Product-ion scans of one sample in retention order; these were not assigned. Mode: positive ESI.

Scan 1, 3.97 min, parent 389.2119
strong (>30%): 191.068 245.114 231.101 343.147 285.143 387.178
medium (5-30%): 246.116 355.189 341.110 199.070 193.081 325.142 344.157 151.034 221.113 192.073 149.095 166.055

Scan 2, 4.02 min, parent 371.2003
strong (>30%): 369.166 285.107 325.142 353.173 244.107 261.107 284.136 287.123
medium (5-30%): 275.198 369.219 369.261 247.125 255.113 228.149 295.161 327.155 273.109 203.065

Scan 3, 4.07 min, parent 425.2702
strong (>30%): 279.155 280.164 310.172 235.132 311.181
medium (5-30%): 282.141 281.171 278.143 363.149 355.186 423.221 423.046 149.093 252.081 269.107 337.158 256.999 351.179

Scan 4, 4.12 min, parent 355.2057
strong (>30%): 353.235 177.086 353.173 295.165 337.180 277.140 335.215 263.127 109.065 224.169 133.054 167.089 193.060 204.092 206.159 140.968 203.106 240.145

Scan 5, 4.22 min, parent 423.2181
strong (>30%): 421.185 211.011 421.252 355.187 309.118 191.065 338.205 407.147 347.277 161.125 382.702 95.046 215.072 345.181 193.081 208.069 209.133 249.072

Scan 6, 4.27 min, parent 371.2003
strong (>30%): 245.075 204.076 285.105 325.141 327.148 244.106 246.079 326.143 368.207
medium (5-30%): 190.095 246.121 303.151 331.402 353.173 369.285 205.084 191.172 234.043

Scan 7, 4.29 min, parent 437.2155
strong (>30%): 435.249 371.177 356.184 174.012 188.105 354.866 155.109 235.143 257.063 298.885 150.061 179.104 109.099 175.072 253.140 335.115 355.190 173.011

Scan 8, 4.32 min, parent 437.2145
strong (>30%): 371.175 355.184 96.060 187.085 178.021 314.052 241.080 339.172 347.149 400.719 284.168 357.201 153.016 393.240 298.951 342.163 139.008 356.200

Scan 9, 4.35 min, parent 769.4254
strong (>30%): 437.196
medium (5-30%): 438.196 355.189 356.190 439.201 189.114 546.870 507.242 444.724 353.178 373.217 333.115 362.830 752.352 183.019 134.101 162.049 436.224

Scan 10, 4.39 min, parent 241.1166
strong (>30%): 183.165 121.110 148.047 165.075 223.105 177.997 155.084 158.965 180.986 127.038 239.091 149.092 239.202 140.149 196.127 208.098 216.174 236.109

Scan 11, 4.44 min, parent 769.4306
strong (>30%): 437.192
medium (5-30%): 438.195 355.188
weak (<5%): 356.192 303.116 439.196 295.168 767.411 326.820 203.146 310.212 128.949 358.211 441.214 262.159 440.376 343.062 137.081

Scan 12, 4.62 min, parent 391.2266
strong (>30%): 303.121 191.068
medium (5-30%): 357.204 389.173 286.109 245.116 287.160 305.130 175.072 331.199 358.203 247.127 151.039 355.193 192.071 263.124 136.053 232.144

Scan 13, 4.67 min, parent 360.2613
strong (>30%): 358.207 211.150 236.216 167.091 119.083 194.053 255.178 226.086 249.167 171.955 275.129 301.175 326.911 358.181 295.164 319.092 158.965 272.160

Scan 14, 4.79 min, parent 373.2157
strong (>30%): 285.108 247.094 204.076 327.155 245.079 371.177 269.161 236.063 129.037 302.181 355.191 207.057 312.203 331.127 171.113 255.957 289.146 263.129

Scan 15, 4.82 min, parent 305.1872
strong (>30%): 165.051
medium (5-30%): 153.052 264.198 179.106 213.124 303.176 180.093 157.098 162.132 173.016 232.047 204.083 161.130 206.068 187.105 221.077 228.092 233.021

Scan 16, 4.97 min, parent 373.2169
strong (>30%): 245.077 204.073
medium (5-30%): 371.161 246.075 236.068 297.185 295.184 244.107 233.077 355.188 222.083 221.077 191.067 287.125 205.072 285.106 338.004 268.138

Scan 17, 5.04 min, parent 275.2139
strong (>30%): 257.188 173.131 131.084 119.085 273.187 175.110 143.084 213.159 147.116 183.115 255.193 133.097 149.092 207.132 148.121 177.130 201.127 157.100

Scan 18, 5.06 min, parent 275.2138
strong (>30%): 273.182 257.192 239.176 147.115 171.115 159.116 183.116 173.135 133.102 145.102 181.125 181.101 119.085 131.086
medium (5-30%): 129.070 184.119 215.176 161.132

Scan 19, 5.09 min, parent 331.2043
strong (>30%): 244.142 203.103 285.146
medium (5-30%): 286.147 177.090 245.148 164.081 167.068 204.107 178.089 243.138 119.086 229.088 189.125 273.185 261.146 207.096 301.144

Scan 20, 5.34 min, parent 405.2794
strong (>30%): 403.248 268.061 261.085 244.116 331.185 201.123 321.118 268.100 335.186 209.047 234.145 322.972 366.140 389.214 185.109 208.995 275.143 328.136

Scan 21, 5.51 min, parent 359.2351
strong (>30%): 357.205 159.080 149.095 161.100
medium (5-30%): 199.150 171.120 181.010 197.131 131.083 355.223 356.230 143.085 157.100 225.127 151.153 151.133 344.100 215.142

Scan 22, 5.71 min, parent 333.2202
strong (>30%): 246.158 207.099 287.161
medium (5-30%): 315.192 247.158 165.051 206.126 331.183 278.147 205.082 205.118 245.114 209.115 208.102 279.150 166.097
weak (<5%): 245.149 290.199

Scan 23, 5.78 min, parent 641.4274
strong (>30%): 333.203
medium (5-30%): 207.100 315.192 206.128 287.162 247.133 334.211 165.052 331.183 293.989 221.150 240.166 165.085 257.114
weak (<5%): 199.998 259.164 498.906 641.420

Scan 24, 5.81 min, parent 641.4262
strong (>30%): 333.204 207.098
medium (5-30%): 287.164 334.205 315.192 355.193 316.197 331.186 195.067 176.175 235.134 357.207 133.064 247.128 349.166 229.091 605.035 187.037

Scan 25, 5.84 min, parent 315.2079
strong (>30%): 299.200 221.154 157.102 185.132 263.177 245.153 161.132 313.171
medium (5-30%): 107.088 171.114 119.087 213.124 105.068 159.108 300.201 129.073 161.095 209.134

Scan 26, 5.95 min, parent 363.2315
strong (>30%): 361.237 343.135 225.128 283.166 148.109 307.190 151.035 357.153 360.244 159.118 297.184 303.209 338.077 218.124 302.115
medium (5-30%): 93.067 229.088 250.131

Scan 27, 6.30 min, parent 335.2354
strong (>30%): 206.126 135.078
medium (5-30%): 207.130 247.129 248.136 333.192 235.128 161.135 278.212
weak (<5%): 238.116 300.199 221.109 59.923 115.059 159.075 117.074 229.140 133.981

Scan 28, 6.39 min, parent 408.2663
strong (>30%): 281.135
medium (5-30%): 240.133 393.258 282.139 295.150 264.239 156.039 225.108 323.129
weak (<5%): 169.051 280.850 333.175 338.173 164.998 239.057 295.188 339.195 105.067

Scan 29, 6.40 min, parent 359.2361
strong (>30%): 193.082 229.081 357.199 230.126 232.146
medium (5-30%): 273.142 339.186 233.112 231.103 181.083 211.063 247.238 205.121 173.095 251.093 191.069 217.078 265.251

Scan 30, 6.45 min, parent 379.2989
strong (>30%): 277.214 317.205 315.197 373.257 299.203 136.049 157.103 175.964 283.163 337.101 173.016 228.134 377.173 242.073 360.149 223.133 237.025 351.985

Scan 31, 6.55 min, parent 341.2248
strong (>30%): 339.189 339.247 169.099
medium (5-30%): 102.036 247.971 125.051 164.077 249.192 161.130 225.168 285.183 186.131 199.152 101.001 173.095 251.147 245.913 289.065

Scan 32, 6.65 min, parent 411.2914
strong (>30%): 281.136 158.002 242.092
medium (5-30%): 282.141 393.255 156.038 271.095 365.214 343.218 409.215 371.155 252.160 409.281 207.134 353.197 170.119 188.028 331.139

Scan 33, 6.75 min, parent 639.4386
strong (>30%): 321.239 243.134 151.077 200.948 328.244 289.177 496.873 147.082 123.043 288.943 605.314 145.100 239.929 517.237 301.203 424.206 450.176 223.127

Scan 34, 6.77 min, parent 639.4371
strong (>30%): 319.225 301.215 341.206 184.122 173.140 155.072 302.216 128.063 183.111 163.150 145.100 320.228 283.204 165.131 257.198 290.980 191.142 287.190

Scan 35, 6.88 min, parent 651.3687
strong (>30%): 337.235
medium (5-30%): 177.122 649.410 231.926 319.216 332.219 341.208 196.105 328.651 295.168 649.447 99.038 153.085 389.209 158.967 183.065 229.073 390.156

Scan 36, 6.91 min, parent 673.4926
strong (>30%): 359.215 360.217
medium (5-30%): 337.231 341.207 361.229 145.026 338.236 151.035 166.091 217.080 304.086 374.199 221.100 231.099 357.203 375.193 388.219 671.303

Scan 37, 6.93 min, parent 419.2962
strong (>30%): 341.208 375.175 293.131 331.140 398.232 177.124 359.229 97.069 319.210 240.163 263.236 274.109 304.041
medium (5-30%): 236.044 405.257 135.118 338.271 417.297

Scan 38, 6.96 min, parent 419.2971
strong (>30%): 341.207 293.135 338.235 309.238 279.050 342.218 339.248 239.131 205.979 361.159 402.295 161.059 409.464 417.313 155.064
medium (5-30%): 267.055 359.219 321.235

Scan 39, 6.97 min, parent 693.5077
strong (>30%): 359.216 375.250 369.154 431.427 375.190 322.163 387.276 360.233 682.419 341.203 425.905 145.028 314.179 439.793 397.344 319.237 298.243 342.206

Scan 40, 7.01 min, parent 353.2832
strong (>30%): 351.247 125.056 227.126 247.089 209.110 348.005 131.035 181.088 230.075 211.269 287.130 109.063 296.298 335.184 199.065 211.049 275.110 330.285

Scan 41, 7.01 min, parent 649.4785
strong (>30%): 337.235 207.098
medium (5-30%): 338.235 311.258 208.103 339.245 449.189 388.189 558.766 195.098 259.171 388.291 190.126 201.101 298.274 631.372 341.208 508.288

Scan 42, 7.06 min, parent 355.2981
strong (>30%): 353.267
medium (5-30%): 129.069 152.970 353.221 217.080 165.132 341.211 229.122 353.781 105.070 306.254 235.107 163.153 169.050 175.141 295.274 307.160 171.106

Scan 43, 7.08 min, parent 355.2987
strong (>30%): 353.266
medium (5-30%): 259.204 288.917 282.113 139.084 232.063
weak (<5%): 144.181 353.207 241.202 256.181 220.930 113.076 119.082 218.087 284.301 186.091 293.202 352.005

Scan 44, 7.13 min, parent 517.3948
strong (>30%): 312.256 488.769 159.113 163.114 355.264 435.035 318.018 229.076 359.138 404.869 290.149 378.904 180.997 403.181

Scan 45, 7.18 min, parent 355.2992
strong (>30%): 353.265
weak (<5%): 131.101 351.119 323.902 220.933

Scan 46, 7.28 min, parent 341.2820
strong (>30%): 207.098 339.308 309.080 339.247 201.159 141.152 282.082 127.073 189.166 223.165 323.271 279.241 295.092 308.119 206.916 278.985 299.168 265.184

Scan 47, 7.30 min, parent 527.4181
strong (>30%): 311.255 241.103 416.172 257.121 305.863 509.403 396.998 442.221 272.990 281.084 236.960 441.242 198.091 150.982 277.140 415.178 151.133 235.131

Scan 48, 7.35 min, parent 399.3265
strong (>30%): 397.317 156.077 381.247 381.314 276.269 358.146 304.153 119.090 322.244 397.235 356.270 194.941 333.235 397.387 113.018 312.255 346.147 354.375

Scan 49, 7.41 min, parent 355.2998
strong (>30%): 353.264

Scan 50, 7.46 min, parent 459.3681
strong (>30%): 399.290 130.159 321.180 287.200 272.212 325.049 303.098 400.298 174.099 270.156 283.206 260.897 244.174 451.278 251.184 311.249 378.865 384.152

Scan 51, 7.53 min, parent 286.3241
strong (>30%): 284.333 284.290 114.068
medium (5-30%): 212.152 284.260 173.074 159.017 174.013 258.899 244.119

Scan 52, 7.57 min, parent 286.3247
strong (>30%): 284.327 107.069 220.933 183.205 152.159
medium (5-30%): 284.285

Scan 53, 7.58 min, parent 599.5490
strong (>30%): 311.257 312.257
medium (5-30%): 313.265
weak (<5%): 96.095 291.820 332.888 434.883 308.886 407.221 237.973 354.227 560.853 295.056 310.908 314.388 310.729 138.920 277.173

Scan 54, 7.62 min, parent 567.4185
strong (>30%): 362.926 226.952 311.252 430.914 277.176 294.944 355.279 565.360 533.832
medium (5-30%): 312.256 107.085 277.140 278.181 239.123 519.337 278.884 565.239 133.101

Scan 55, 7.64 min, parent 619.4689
strong (>30%): 328.197 151.097 286.299 145.100 269.091 419.228 330.165 335.149 139.114 220.929 395.972 108.954 287.306 311.254 378.315 231.056 355.282 333.288

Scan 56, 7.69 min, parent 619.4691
strong (>30%): 312.259 311.253 286.310 158.964 328.197 226.950 579.012
medium (5-30%): 363.182 136.986 581.769 496.803 356.333 369.916 506.274 325.872 472.153 525.788 570.794

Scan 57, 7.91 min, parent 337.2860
strong (>30%): 171.985
medium (5-30%): 292.078 297.212 307.990 171.001 253.033 107.084 111.044 247.210 263.160 247.097 269.000 140.939 173.087 253.084 152.077 316.884 125.098

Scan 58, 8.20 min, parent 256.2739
strong (>30%): 154.128 195.910 254.266 116.971 107.056 142.967 165.167 198.080 219.172 239.186 178.994 226.178 110.100 150.098 150.948 232.022 254.111 213.921

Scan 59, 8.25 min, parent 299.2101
strong (>30%): 257.251 238.228 239.226 218.989 253.163 237.217 258.255 167.104 282.326 134.110 220.210 220.137 200.119 256.974 275.169 137.135 245.117 185.209

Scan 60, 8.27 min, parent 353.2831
strong (>30%): 313.290 331.298 311.152 251.168 313.142 225.179 280.263 308.140 329.164 166.092 196.172 203.131 227.158 276.226 140.083 314.293 191.065 307.117

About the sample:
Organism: Cyanobacteria
Mass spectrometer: maXis
Preparation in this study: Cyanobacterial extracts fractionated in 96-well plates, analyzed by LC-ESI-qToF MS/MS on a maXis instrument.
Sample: method: LC-ESI-qToF MS/MS, maXis
Data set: Cyanobacteria
